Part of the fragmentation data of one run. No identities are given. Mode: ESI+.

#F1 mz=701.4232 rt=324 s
409.2917|100
315.1084|81
333.1154|29
555.3420|26
410.2945|19
503.2474|17
316.1068|16
531.2789|16
239.1709|14
172.1405|10
211.1308|10
171.0718|7
169.0471|7
532.2881|7

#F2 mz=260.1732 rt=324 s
175.0664|100
188.0732|42
186.0589|36
162.0568|34
146.0594|28
176.0741|19
189.0809|17
151.0529|17
171.0718|15
147.0719|14
159.0611|13
158.0653|12
198.0978|12
133.0429|9

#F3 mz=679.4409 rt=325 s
153.1302|100
181.1606|78
171.1409|74
199.1718|71
163.1508|62
239.0918|21
153.0591|12
129.0608|11
135.1198|11
164.1520|10
293.1222|9
201.0775|9
83.0872|9
147.0684|9

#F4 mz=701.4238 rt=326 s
315.1067|100
409.2941|95
555.3528|51
503.2454|30
410.3002|29
211.1304|23
357.1880|16
556.3495|15
333.1114|13
187.0565|10
537.2269|8
169.0498|6
536.4337|6
137.1320|5

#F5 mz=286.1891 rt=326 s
175.0655|100
186.0565|78
188.0750|47
147.0696|28
174.0533|28
187.0606|21
202.0898|21
284.3279|19
200.0782|18
159.0711|14
176.0719|11
146.0613|9
201.0783|8
284.1647|7

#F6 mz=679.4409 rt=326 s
181.1609|100
153.1296|85
199.1716|72
171.1399|65
163.1509|52
135.1196|18
182.1651|15
239.0930|15
200.1742|14
217.1791|12
275.1132|12
111.0491|11
154.1345|9
293.1264|8

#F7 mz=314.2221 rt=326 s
175.0635|100
188.0711|44
174.0619|34
312.1966|32
146.0613|31
186.0572|27
147.0720|26
176.0780|20
159.0766|15
189.0705|13
296.2047|13
213.0806|11
200.0713|10
185.0864|9

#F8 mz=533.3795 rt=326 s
153.1302|100
181.1608|58
171.1379|40
135.1195|40
199.1702|36
161.1353|35
163.1514|35
179.1424|23
137.1375|22
95.0868|21
81.0727|18
119.0930|12
111.0866|12
93.0674|11

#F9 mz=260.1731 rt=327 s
175.0692|100
188.0750|90
186.0580|85
147.0748|83
146.0655|80
189.0792|75
258.1500|60
176.0630|39
133.0649|33
153.0255|33
172.0736|33
200.0763|32
227.0954|31
118.0727|29

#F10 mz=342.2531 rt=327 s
188.0708|100
175.0638|89
244.1359|37
172.0746|36
151.0607|27
340.2533|27
324.2244|25
159.0650|25
174.0525|24
176.0680|22
184.0769|22
160.0750|21
212.1031|20
216.0993|20

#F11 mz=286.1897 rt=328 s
186.0556|100
175.0663|80
284.3348|46
188.0730|44
202.0890|25
174.0601|22
158.0661|18
172.0768|16
146.0588|14
159.0705|14
176.0698|13
200.0727|9
199.0807|8
201.0802|8

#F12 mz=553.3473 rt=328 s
211.1339|100
357.1888|81
407.2760|47
358.1938|18
408.2837|18
239.1649|11
551.3121|10
270.1884|8
298.6913|8
409.2963|8
197.1298|8
237.1355|8
187.0568|8
284.1942|8

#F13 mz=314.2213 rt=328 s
175.0644|100
186.0583|39
188.0688|34
176.0656|12
174.0652|11
214.0892|10
201.0777|10
146.0595|9
312.2051|9
187.0602|9
144.0847|9
158.0650|8
132.0447|7
244.1336|7

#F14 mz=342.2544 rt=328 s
188.0730|100
175.0647|90
172.0770|67
340.2560|62
324.2321|43
176.0697|39
183.0736|39
174.0564|38
198.0975|31
186.0531|26
200.0883|25
272.1650|24
133.0574|23
160.0667|23

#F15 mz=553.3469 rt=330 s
357.1882|100
407.2770|54
211.1311|51
187.0590|27
286.1684|16
385.2192|16
358.1898|16
359.1911|11
409.2890|11
408.2809|10
117.0084|9
212.1353|9
310.2241|8
288.2099|7

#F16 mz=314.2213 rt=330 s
175.0621|100
188.0719|57
146.0622|24
186.0578|24
174.0545|20
147.0685|18
189.0763|15
272.2072|11
226.0877|10
312.1942|9
120.0408|8
202.0880|8
172.0881|8
240.0992|7

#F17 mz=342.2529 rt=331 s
188.0745|100
340.2352|63
175.0656|55
200.0790|32
189.0858|30
172.0791|30
162.0566|29
212.0796|26
174.0544|25
173.0866|24
140.1337|21
339.2655|20
207.2527|18
146.0584|17

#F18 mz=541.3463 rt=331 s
340.3261|100
211.1286|78
395.2812|78
225.1427|67
357.1941|53
283.2652|46
411.1986|42
260.1709|36
273.1707|30
358.1898|29
185.0949|28
284.2201|24
343.1626|24
380.3936|24

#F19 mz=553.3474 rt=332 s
357.1938|100
211.1342|60
407.2754|54
408.2842|33
409.2944|31
212.1356|15
270.1923|14
551.3691|14
358.1975|12
287.1077|12
286.1820|11
239.1592|11
198.0920|10
272.2076|10

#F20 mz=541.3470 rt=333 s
340.3217|100
395.2799|79
357.1927|68
211.1342|40
371.2153|40
396.2755|22
341.3260|21
258.1447|20
525.3023|20
286.1836|18
288.1936|17
260.1661|16
284.1668|16
314.2077|15

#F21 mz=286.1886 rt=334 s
286.1845|100
186.0598|72
175.0652|49
188.0745|47
146.0644|23
172.0757|10
202.0888|8
162.0568|8
159.0669|8
174.0547|7
147.0736|7
189.0839|6
198.0958|5
158.0683|5

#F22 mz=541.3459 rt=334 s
395.2794|100
340.3239|99
357.1931|72
211.1333|69
538.3499|42
341.3172|25
313.1036|25
286.1819|24
539.3567|23
283.2664|20
258.1471|19
437.2136|18
225.1497|18
328.8628|18

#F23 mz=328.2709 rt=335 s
328.2660|100
326.2507|65
184.0802|23
159.0711|19
172.0761|14
185.0858|12
160.0750|9
186.0953|6
168.0816|5
326.3737|4
158.0652|4
173.0856|3
221.1128|3
198.0858|3

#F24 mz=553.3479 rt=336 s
211.1332|100
407.2770|99
357.1871|71
408.2806|19
409.2896|17
358.1922|15
187.0554|10
313.1010|10
212.1360|9
385.2236|9
169.0494|8
286.1798|8
245.0331|7
311.1120|7

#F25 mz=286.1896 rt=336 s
186.0587|100
175.0671|61
188.0732|34
146.0629|22
202.0863|20
189.0773|14
170.0645|13
159.0624|12
176.0717|11
174.0568|11
158.0589|10
284.3279|10
201.0742|8
268.1739|8

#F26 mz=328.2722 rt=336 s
326.2513|100
159.0728|37
172.0788|30
184.0780|30
326.3762|16
185.0866|14
173.0891|13
186.0893|10
190.0270|7
229.0784|6
160.0750|6
188.0727|6
200.1065|6
144.0925|6

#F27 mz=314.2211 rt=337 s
175.0638|100
188.0743|44
146.0641|43
172.0760|21
186.0586|20
189.0705|15
312.1896|15
297.2065|14
174.0569|12
184.0733|12
200.0763|10
209.1035|10
161.0361|10
229.1266|10

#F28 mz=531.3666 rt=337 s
153.1305|100
171.1396|64
161.1347|48
137.1327|44
179.1455|40
135.1183|40
154.1320|18
199.1660|17
95.0864|14
155.1447|13
511.3217|11
133.1033|11
181.1591|10
163.1505|9

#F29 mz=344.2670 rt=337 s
342.2442|100
188.0720|30
159.0669|26
162.0588|13
186.0967|13
198.0870|12
185.0799|12
147.0734|9
184.0801|9
94.0662|8
140.1113|8
141.0559|7
175.0614|7
155.0745|7

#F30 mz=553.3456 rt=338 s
409.2956|100
211.1319|99
357.1930|85
407.2718|77
286.1808|32
313.0984|29
383.2093|27
237.1532|26
465.2467|24
239.1660|22
153.1258|21
385.2273|21
437.2244|19
228.0953|16

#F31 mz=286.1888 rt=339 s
175.0642|100
186.0584|86
188.0715|22
198.0938|16
146.0622|15
176.0744|14
189.0791|13
202.0817|13
174.0556|13
158.0595|12
184.0765|12
187.0649|11
185.0797|10
159.0667|10

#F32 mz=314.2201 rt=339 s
175.0639|100
200.0773|54
160.0793|39
188.0773|33
146.0667|27
174.0568|20
272.2037|20
201.0782|16
147.0609|14
176.0726|13
296.3608|13
292.3039|12
186.0538|12
287.2262|11

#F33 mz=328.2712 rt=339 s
326.2510|100
185.0843|31
159.0702|21
184.0793|18
172.0783|17
186.0905|13
198.0948|9
160.0764|8
168.0852|7
326.3786|6
187.0964|4
203.0274|3
174.0860|3
187.0338|3

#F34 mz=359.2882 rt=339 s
153.1284|100
135.1193|53
97.0694|27
83.0879|26
109.1056|22
81.0727|21
111.0782|21
154.1337|21
107.0864|20
136.1262|20
93.0706|19
171.1384|17
79.0029|14
185.9110|13

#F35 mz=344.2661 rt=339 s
344.2616|100
342.2435|72
159.0700|25
175.0649|24
176.0679|11
162.0626|11
186.0879|10
172.0768|9
341.2381|8
158.0602|7
188.0813|7
109.1075|6
233.1479|6
163.0563|6

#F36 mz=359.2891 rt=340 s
153.1301|100
135.1203|77
171.1439|25
95.0877|22
93.0718|19
136.1210|16
109.1058|16
97.0669|13
356.2653|13
116.8499|11
154.1370|11
106.0533|11
101.0658|10
107.0898|9

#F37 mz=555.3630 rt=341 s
211.1328|100
409.2938|87
357.1914|56
239.1610|44
410.3037|32
407.2791|22
270.1824|21
411.2174|20
385.2090|20
313.1002|19
535.3387|19
268.1668|18
553.3369|16
408.6722|14

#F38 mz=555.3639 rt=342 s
409.2927|100
357.1895|98
211.1339|75
313.0973|41
410.2866|26
411.2126|24
239.1631|22
386.2228|17
385.2231|16
451.2401|16
314.1073|14
553.3439|14
537.3494|13
358.1890|12

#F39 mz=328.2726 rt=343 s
172.0769|100
159.0696|73
326.2480|46
173.0844|33
185.0847|31
217.0817|29
326.3801|25
184.0753|23
209.0830|20
237.1162|17
139.0044|16
245.1069|16
160.0703|15
291.1414|14

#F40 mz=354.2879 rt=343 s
186.0930|100
172.0800|97
352.2681|43
173.0835|39
159.0706|35
214.1268|22
160.0830|21
184.0803|17
273.1758|10
190.8186|9
188.0784|9
200.1063|8
252.1784|8
298.2183|7

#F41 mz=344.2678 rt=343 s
159.0707|100
342.2449|93
172.0820|53
186.0885|40
158.0573|35
162.0589|26
144.0543|18
227.1146|17
147.0764|16
176.0638|16
224.1561|15
160.0830|14
175.0715|14
146.0655|13

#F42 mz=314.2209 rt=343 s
175.0646|100
188.0707|68
186.0529|44
312.2006|39
146.0669|37
198.0888|30
160.0830|22
170.0978|15
172.0904|14
201.0693|14
157.0891|13
202.1281|13
245.1528|13
81.0670|12

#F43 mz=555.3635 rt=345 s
409.2940|100
357.1917|59
211.1318|44
410.2938|20
385.2189|20
187.0590|20
239.1652|19
411.2018|17
313.1034|15
358.2003|11
465.2442|11
270.1944|8
537.3383|7
407.2871|6

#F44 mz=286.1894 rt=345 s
186.0585|100
175.0653|88
188.0717|38
187.0627|31
184.0754|26
159.0689|25
172.0821|23
202.0847|19
146.0608|17
198.0907|17
200.0777|16
176.0714|15
147.0731|12
189.0832|11

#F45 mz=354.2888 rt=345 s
172.0799|100
186.0942|32
352.2650|30
173.0861|28
198.0968|18
159.0736|14
212.1171|12
256.1721|12
188.0728|11
227.1147|11
185.0865|11
238.1382|11
320.1826|10
265.1660|9

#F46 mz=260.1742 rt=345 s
175.0667|100
176.0708|34
130.0676|32
188.0728|29
230.1506|19
146.0656|17
158.0573|17
258.1513|15
153.0257|15
244.1759|15
186.0541|13
200.0674|13
147.0734|10
189.0794|10

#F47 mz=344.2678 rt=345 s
342.2457|100
159.0733|93
326.2489|46
314.9916|33
186.0966|30
188.0688|30
174.0610|28
160.0670|26
162.0577|22
189.0706|22
324.2328|21
175.0674|20
200.1035|16
201.0694|16

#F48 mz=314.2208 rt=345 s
188.0744|100
175.0653|87
186.0565|35
146.0631|27
174.0526|26
159.0686|18
312.2898|14
104.0545|14
172.0784|13
297.3386|13
184.0800|12
147.0688|11
198.0964|11
161.0928|11

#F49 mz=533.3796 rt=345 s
153.1289|100
181.1613|82
199.1713|41
163.1506|38
135.1194|36
171.1405|34
111.0842|12
182.1607|12
164.1516|9
109.1077|9
107.0865|7
81.0670|6
154.1343|5
172.1456|5

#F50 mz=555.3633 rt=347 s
357.1882|100
409.2942|94
211.1329|51
239.1646|33
411.2044|29
187.0591|28
410.2891|22
385.2221|21
358.1972|17
270.1886|15
413.2224|14
287.1835|12
212.1408|11
268.1736|9

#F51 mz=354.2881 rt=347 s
172.0794|100
352.2634|92
159.0725|70
173.0802|45
186.0910|26
228.1535|19
198.0956|18
185.0738|15
338.3394|14
184.0707|13
146.0734|12
271.1782|12
229.1462|10
284.2100|10

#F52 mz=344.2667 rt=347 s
159.0695|100
342.2460|21
162.0570|13
172.0797|12
326.2241|12
200.1036|9
341.2812|8
102.9716|8
216.0996|8
242.1782|8
85.1045|7
142.0723|7
176.0767|6
175.0632|6

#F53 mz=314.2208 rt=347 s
175.0670|100
146.0646|71
312.3653|68
186.0598|55
312.2041|46
200.0797|41
188.0704|38
176.0683|23
174.0527|17
147.0766|17
135.1243|16
159.0735|16
160.0752|16
229.1076|16

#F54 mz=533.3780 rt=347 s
153.1300|100
181.1621|80
163.1513|53
171.1414|39
135.1177|35
199.1726|24
200.1783|9
172.1425|8
182.1678|7
81.0709|6
121.1049|5
164.1573|5
139.1137|5
154.1295|5

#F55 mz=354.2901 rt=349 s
172.0779|100
159.0709|42
186.0924|30
352.2653|25
173.0838|18
214.1286|13
185.0859|11
160.0721|10
256.1696|6
228.1386|5
184.0790|5
279.1711|5
335.2975|5
228.0200|4

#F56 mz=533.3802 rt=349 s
153.1296|100
181.1622|96
163.1501|52
171.1411|50
199.1720|43
135.1192|26
164.1507|11
95.0881|10
154.1328|9
107.0875|7
121.1028|6
182.1635|6
81.0727|5
111.0836|5

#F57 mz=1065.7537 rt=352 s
199.1731|100
171.1423|55
153.1300|33
387.3169|28
217.1838|26
181.1590|23
369.3018|22
200.1740|18
163.1523|15
293.1258|15
189.1533|14
129.0589|11
239.0904|8
351.2845|7

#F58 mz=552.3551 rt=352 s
409.2930|100
211.1315|49
357.1919|39
385.2226|29
340.3201|26
181.1590|12
239.1624|11
270.1832|11
480.7949|11
281.1230|9
189.1491|9
179.0318|8
184.1076|8
169.0470|8

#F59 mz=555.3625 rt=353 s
409.2897|100
211.1325|65
357.1895|28
239.1597|17
553.3428|15
358.1961|14
283.2671|14
340.3227|13
385.2149|12
169.0518|12
271.1790|12
288.2029|12
537.3491|11
296.2023|11

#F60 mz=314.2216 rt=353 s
175.0635|100
188.0736|82
312.3653|72
186.0560|25
174.0565|20
147.0686|19
189.0789|14
158.0571|14
214.0800|12
197.0762|11
215.0978|11
159.0681|11
271.1777|11
172.0790|10

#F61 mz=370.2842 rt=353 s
172.0809|100
159.0666|99
173.0867|58
368.3309|54
352.2618|47
188.0726|43
324.2324|40
273.1651|36
199.1217|32
153.1201|31
186.0945|31
347.6999|30
133.0502|29
135.1167|29

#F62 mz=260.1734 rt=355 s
175.0664|100
147.0726|38
176.0708|26
186.0600|24
258.1550|23
172.0795|22
188.0694|20
148.0676|19
120.0409|17
130.0748|16
146.0620|16
162.0611|16
174.0610|16
161.0442|15

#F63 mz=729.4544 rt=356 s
315.1082|100
437.3294|81
583.3841|42
438.3229|29
531.2739|27
169.0417|18
680.8633|18
239.1634|16
185.0171|13
333.1146|13
316.1159|12
419.2310|12
413.2600|11
355.2043|11

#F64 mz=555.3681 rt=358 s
537.3519|100
286.1815|27
211.1251|17
299.1992|16
538.3439|15
185.0954|15
537.4832|13
270.1930|13
288.2003|13
379.8353|13
283.2656|12
340.3307|12
341.1356|11
230.1218|10

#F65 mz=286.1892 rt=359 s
186.0581|100
175.0648|97
188.0771|24
187.0613|22
147.0731|16
174.0538|16
159.0728|14
176.0617|11
202.0874|7
189.0794|7
146.0595|7
185.0835|7
273.7558|6
162.0544|6

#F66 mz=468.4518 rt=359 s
368.3564|100
311.3006|60
468.4471|39
369.3580|23
102.0927|14
328.3337|13
329.1174|10
109.1010|10
312.3029|8
277.1197|8
202.0830|7
465.2939|7
249.0707|7
267.2772|7

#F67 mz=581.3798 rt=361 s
435.3061|100
357.1917|43
385.2150|42
301.1270|32
211.1348|28
436.3225|28
298.2184|25
336.0918|23
296.1991|22
207.0512|21
544.3462|21
89.0595|21
286.1822|21
287.1832|21

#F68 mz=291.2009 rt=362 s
289.2032|100
288.1973|52
175.0678|19
172.0768|14
226.1264|14
270.1779|14
184.0733|11
176.0681|11
182.0842|11
255.1427|11
286.1758|10
198.0948|10
248.1560|10
129.0736|9

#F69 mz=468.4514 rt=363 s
368.3536|100
311.2977|26
328.3300|17
329.3372|16
312.3041|13
370.3557|13
369.3594|12
313.2971|7
368.1878|7
123.1263|7
85.0634|6
373.3414|5
345.1735|5
465.3527|5

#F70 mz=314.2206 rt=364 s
312.3634|100
175.0617|70
188.0773|52
272.2077|31
186.0672|29
174.0884|17
171.0636|17
187.0602|17
146.0691|16
273.1971|15
226.1265|15
161.0443|14
296.3326|14
176.0682|13

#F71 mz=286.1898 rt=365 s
175.0644|100
186.0599|76
188.0761|63
146.0633|33
200.0718|22
159.0713|17
202.0928|14
147.0641|12
174.0550|12
158.0651|9
184.0790|9
176.0686|9
187.0578|9
162.0571|9

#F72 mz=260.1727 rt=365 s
175.0620|100
146.0603|42
147.0723|31
258.1547|28
172.0818|21
105.0580|19
186.0900|19
148.0674|16
162.0542|16
176.0723|14
187.0521|14
182.0551|14
189.0738|14
160.0829|12

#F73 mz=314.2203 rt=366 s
188.0736|100
312.3681|75
175.0645|52
146.0645|50
305.6941|23
240.1387|22
174.0599|21
156.0203|21
162.0567|21
158.0597|18
187.1122|18
216.1085|17
147.0706|16
158.9961|16

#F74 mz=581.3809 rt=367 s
435.3060|100
385.2188|78
239.1598|45
564.3519|44
563.3594|41
436.3163|30
386.2461|24
561.3395|22
465.2469|21
511.9761|19
172.0817|17
392.2697|17
413.1944|17
168.9108|15

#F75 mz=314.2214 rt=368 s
175.0655|100
312.3597|65
188.0694|54
176.0678|31
186.0619|31
174.0560|22
200.0760|20
199.0675|19
202.0885|19
193.0789|18
296.2069|18
147.0736|17
172.0817|17
216.0990|16

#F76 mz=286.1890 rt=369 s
175.0642|100
186.0563|87
188.0727|36
176.0676|23
159.0681|19
146.0617|19
174.0581|15
172.0757|13
201.0778|11
147.0731|10
198.0960|9
170.0558|8
177.0840|7
230.1209|7

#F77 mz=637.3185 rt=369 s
581.2415|100
337.0290|49
393.0917|48
582.2484|46
525.1774|45
147.1246|18
469.1193|15
151.0134|14
583.2231|13
637.3100|12
239.1516|11
295.1090|11
470.1068|11
394.0958|10

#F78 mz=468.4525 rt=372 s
368.3523|100
311.2965|42
369.3509|25
102.0936|22
312.2997|19
301.1972|13
81.0669|9
84.0812|9
465.3516|9
370.3820|8
267.2661|8
409.2007|8
328.3298|6
409.2978|6

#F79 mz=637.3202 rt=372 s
581.2433|100
337.0230|55
393.0858|44
582.2380|40
469.1129|28
525.1691|24
394.0955|13
83.0494|11
239.0533|11
526.1850|11
227.0470|10
226.9510|9
583.2593|9
313.2061|9

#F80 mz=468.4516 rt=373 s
368.3570|100
311.2979|55
102.0932|23
328.3286|18
312.3006|16
369.3550|11
184.1772|9
278.2030|9
123.1121|6
269.1809|6
329.3419|6
204.0449|6
330.3211|6
451.4471|6

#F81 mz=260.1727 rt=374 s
260.1700|100
175.0643|94
159.0712|31
188.0728|20
147.0717|13
186.0628|11
94.0663|8
160.0626|8
187.0602|8
161.0443|7
121.0487|7
173.0953|7
130.0749|6
146.0696|6

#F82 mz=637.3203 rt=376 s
581.2433|100
393.0870|56
337.0227|56
525.1787|44
147.1217|29
582.2457|25
469.1160|14
526.1863|13
239.0448|10
394.0986|9
338.0295|7
295.1097|7
189.1666|7
132.0960|5

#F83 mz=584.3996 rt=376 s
239.1642|100
437.3313|55
385.2223|43
565.3856|39
386.2213|36
286.1777|34
357.1885|34
296.1960|31
439.2369|29
182.0550|28
302.1744|28
446.3010|25
311.2914|24
391.7650|24

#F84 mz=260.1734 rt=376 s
175.0648|100
159.0698|54
188.0688|42
176.0697|38
147.0696|28
146.0685|24
187.0860|15
186.0637|11
130.0673|10
258.1648|9

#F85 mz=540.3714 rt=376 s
286.1791|100
237.2631|53
163.1457|52
174.0943|48
498.3810|41
321.2207|39
284.2037|38
298.2179|38
497.2718|38
312.2030|36
156.0362|33
325.1395|33
371.1761|32
417.2207|32

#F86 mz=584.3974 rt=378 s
286.1783|100
385.2205|68
437.3207|60
368.3600|48
565.3734|37
239.1708|35
260.1549|32
438.3353|32
563.3640|29
413.2375|25
300.0915|24
386.2329|23
175.0625|23
369.3554|23

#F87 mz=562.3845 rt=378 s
181.1603|100
199.1695|50
559.4122|30
163.1502|25
200.1691|20
144.0768|19
129.0949|18
175.0625|16
111.0734|15
209.1950|14
273.2066|14
419.2013|14
545.2408|13
83.0877|13

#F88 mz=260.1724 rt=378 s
175.0631|100
147.0728|28
146.0597|18
258.1501|16
171.1296|12
186.0548|12
247.0719|10
162.0644|9
176.0675|9
189.0874|9
159.0717|9
188.0721|7
202.0912|7

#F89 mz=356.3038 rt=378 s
159.0680|100
172.0752|76
192.2028|41
160.0745|36
186.0906|36
326.1741|36
354.2764|36
228.1428|33
191.0382|31
230.0627|31
173.0863|30
256.1711|30
270.1913|24
284.1980|24

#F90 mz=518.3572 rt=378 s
515.3892|100
144.0768|51
261.1531|51
516.3889|49
217.1963|45
239.0825|38
250.1673|35
333.1873|34
188.0721|31
258.1438|31
373.2783|31
85.1042|30
345.1247|27
366.2675|27

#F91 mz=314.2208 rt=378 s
314.2165|100
175.0643|51
188.0742|46
312.1898|17
198.0882|16
146.0651|16
214.0982|16
174.0582|13
189.0786|13
260.0624|9
176.0663|9
158.0728|9
172.0731|9
201.1229|8

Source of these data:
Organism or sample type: Pseudomonas aeruginosa
Acquired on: microTOF LC
Sample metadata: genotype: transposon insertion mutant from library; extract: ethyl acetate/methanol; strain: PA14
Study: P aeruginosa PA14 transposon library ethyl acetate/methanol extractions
